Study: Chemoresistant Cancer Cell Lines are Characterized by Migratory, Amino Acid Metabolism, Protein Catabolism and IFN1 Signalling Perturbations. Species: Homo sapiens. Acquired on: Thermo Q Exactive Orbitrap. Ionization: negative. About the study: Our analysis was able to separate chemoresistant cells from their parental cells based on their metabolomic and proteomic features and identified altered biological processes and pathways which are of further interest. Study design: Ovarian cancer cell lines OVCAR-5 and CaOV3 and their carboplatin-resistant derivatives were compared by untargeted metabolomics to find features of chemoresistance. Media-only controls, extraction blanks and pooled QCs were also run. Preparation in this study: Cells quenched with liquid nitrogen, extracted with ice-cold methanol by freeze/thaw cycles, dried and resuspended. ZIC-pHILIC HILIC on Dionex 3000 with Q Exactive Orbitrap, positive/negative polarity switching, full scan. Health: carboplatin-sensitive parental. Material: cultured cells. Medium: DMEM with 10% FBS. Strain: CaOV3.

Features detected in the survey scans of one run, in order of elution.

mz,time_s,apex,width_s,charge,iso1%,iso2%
161.884,1722,6.8e5,40,-,-,-
134.849,1724,1.0e6,7,-,-,-
232.726,1724,9.8e5,15,-,-,-
232.808,1724,9.1e5,11,-,-,-
134.879,1724,8.3e5,5,-,-,-
132.851,1724,8.0e5,18,-,-,-
234.793,1724,6.4e5,11,-,-,-
132.881,1724,6.1e5,10,-,-,-
234.806,1724,5.7e5,7,-,-,-
230.728,1724,5.6e5,7,-,-,-
194.834,1725,1.4e6,45,-,-,-
234.786,1729,8.8e5,39,-,-,-
434.553,1730,2.8e6,47,-,-,-
626.354,1730,1.5e6,32,-,-,-
327.689,1730,7.7e5,18,-,-,-
232.732,1730,6.8e5,8,-,-,-
321.696,1731,4.6e6,45,-,-,-
314.694,1731,3.4e6,43,-,-,-
218.793,1731,2.9e6,46,-,-,-
524.460,1731,2.3e6,43,-,-,-
319.698,1731,1.9e6,40,-,-,-
316.692,1731,1.8e6,40,-,-,-
196.831,1731,1.5e6,44,-,-,-
630.349,1731,1.5e6,35,-,-,-
414.624,1731,1.1e6,48,-,-,-
303.730,1731,7.1e5,26,-,-,-
323.694,1732,4.1e6,57,-,-,-
428.560,1732,3.9e6,52,-,-,-
536.446,1732,2.9e6,40,-,-,-
176.868,1732,2.8e6,55,-,-,-
325.691,1732,1.9e6,52,-,-,-
310.699,1732,1.6e6,31,-,-,-
632.347,1732,1.4e6,27,-,-,-
209.827,1732,1.4e6,56,-,-,-
634.344,1732,8.2e5,25,-,-,-
408.631,1732,7.8e5,17,-,-,-
624.356,1732,7.8e5,32,-,-,-
198.829,1732,7.1e5,36,-,-,-
180.864,1732,6.8e5,46,-,-,-
256.800,1734,6.4e5,32,-,-,-
98.934,1735,5.0e6,29,-,-,-
312.697,1735,3.7e6,39,-,-,-
426.562,1735,1.5e6,41,-,-,-
159.886,1735,8.8e5,46,-,-,-
259.782,1736,5.7e5,26,-,-,-
432.555,1737,4.8e6,54,-,-,-
178.866,1738,2.6e6,57,-,-,-
228.829,1741,2.1e6,135,-,-,-
141.894,1741,7.4e5,39,-,-,-
139.897,1741,1.2e6,44,-,-,-
134.857,1741,1.1e6,25,-,-,-
134.882,1741,1.0e6,5,-,-,-
436.550,1741,9.7e5,52,-,-,-
132.885,1741,7.7e5,10,-,-,-
234.800,1741,7.5e5,8,-,-,-
134.851,1741,7.3e5,5,-,-,-
230.804,1741,6.1e5,5,-,-,-
187.866,1742,2.1e6,114,-,-,-
338.652,1742,2.1e6,59,-,-,-
628.352,1742,1.9e6,35,-,-,-
234.786,1742,1.0e6,80,-,-,-
258.798,1742,9.3e5,45,-,-,-
538.443,1742,6.3e5,31,-,-,-
318.689,1744,6.6e5,10,-,-,-
132.881,1744,5.8e5,5,-,-,-
141.920,1744,5.6e5,45,-,-,-
232.725,1745,9.7e5,5,-,-,-
234.721,1745,6.2e5,5,-,-,-
134.879,1745,5.7e5,12,-,-,-
232.783,1747,1.3e6,98,-,-,-
132.857,1747,9.1e5,55,-,-,-
185.868,1748,2.3e6,133,-,-,-
134.851,1750,8.5e5,11,-,-,-
134.882,1750,7.6e5,5,-,-,-
234.729,1750,6.7e5,15,-,-,-
410.628,1752,1.6e6,46,-,-,-
98.934,1753,4.0e6,46,-,-,-
412.626,1753,1.7e6,70,-,-,-
501.559,1754,5.7e5,106,-,-,-
232.739,1758,1.5e6,128,-,-,-
240.753,1758,8.0e5,91,-,-,-
134.857,1759,1.4e6,16,-,-,-
134.848,1760,1.4e6,11,-,-,-
134.885,1760,1.2e6,6,-,-,-
132.851,1760,1.1e6,10,-,-,-
232.808,1760,1.0e6,18,-,-,-
132.878,1760,9.6e5,67,-,-,-
232.824,1763,1.2e6,44,-,-,-
232.795,1763,1.0e6,78,-,-,-
134.882,1770,1.2e6,7,-,-,-
132.884,1770,9.6e5,7,-,-,-
232.802,1770,9.4e5,7,-,-,-
234.800,1770,6.4e5,6,-,-,-
134.846,1770,9.3e5,20,-,-,-
232.718,1770,7.4e5,9,-,-,-
132.878,1774,9.6e5,20,-,-,-
132.881,1776,8.4e5,23,-,-,-
132.859,1777,1.0e6,95,-,-,-
134.854,1778,1.4e6,114,-,-,-
224.801,1778,1.2e6,53,-,-,-
312.700,1778,5.7e5,22,-,-,-
132.886,1779,9.9e5,13,-,-,-
232.802,1779,9.6e5,6,-,-,-
234.800,1779,7.4e5,12,-,-,-
134.879,1781,1.1e6,12,-,-,-
134.857,1785,1.6e6,24,-,-,-
232.732,1786,5.9e5,5,-,-,-
134.851,1787,9.0e5,32,-,-,-
134.845,1789,1.1e6,5,-,-,-
132.848,1789,9.4e5,10,-,-,-
232.719,1789,6.8e5,7,-,-,-
89.024,1790,5.1e6,4,-,-,-
89.024,1793,5.2e6,4,-,-,-
232.725,1793,5.4e5,8,-,-,-
579.527,1798,5.5e5,9,-,-,-
136.873,1799,5.3e5,10,-,-,-
134.883,1802,9.0e5,16,-,-,-
234.736,1802,6.1e5,17,-,-,-
132.878,1803,1.2e6,35,-,-,-
132.854,1804,5.9e5,24,-,-,-
132.886,1806,7.7e5,9,-,-,-
134.844,1809,1.0e6,3,-,-,-
134.886,1809,6.1e5,5,-,-,-
132.857,1817,1.1e6,143,-,-,-
134.879,1820,1.0e6,8,-,-,-
132.878,1821,9.4e5,12,-,-,-
134.857,1828,1.2e6,31,-,-,-
321.758,1828,6.5e5,31,-,-,-
232.783,1829,5.9e5,6,-,-,-
132.882,1829,7.8e5,19,-,-,-
132.850,1831,1.0e6,9,-,-,-
134.879,1831,9.5e5,15,-,-,-
134.886,1831,6.5e5,27,-,-,-
132.853,1833,5.7e5,15,-,-,-
132.878,1836,9.1e5,16,-,-,-
134.847,1840,9.3e5,12,-,-,-
132.848,1840,7.4e5,7,-,-,-
134.844,1842,6.0e5,8,-,-,-
132.853,1848,6.7e5,8,-,-,-
132.859,1849,7.6e5,12,-,-,-
232.801,1855,5.3e5,6,-,-,-
132.853,1861,5.8e5,13,-,-,-
89.024,1865,5.3e6,6,-,-,-
134.883,1865,8.6e5,7,-,-,-
132.885,1865,7.6e5,8,-,-,-
134.846,1868,1.1e6,7,-,-,-
134.887,1868,8.9e5,11,-,-,-
132.849,1868,8.8e5,8,-,-,-
132.888,1868,7.0e5,12,-,-,-
132.857,1872,8.0e5,5,-,-,-
134.851,1875,5.7e5,5,-,-,-
132.878,1877,8.9e5,49,-,-,-
134.851,1881,5.5e5,5,-,-,-
134.882,1885,6.9e5,6,-,-,-
132.882,1888,5.4e5,26,-,-,-
132.859,1890,7.4e5,27,-,-,-
132.878,1901,7.7e5,13,-,-,-
134.851,1903,6.8e5,17,-,-,-
134.845,1906,6.0e5,14,-,-,-
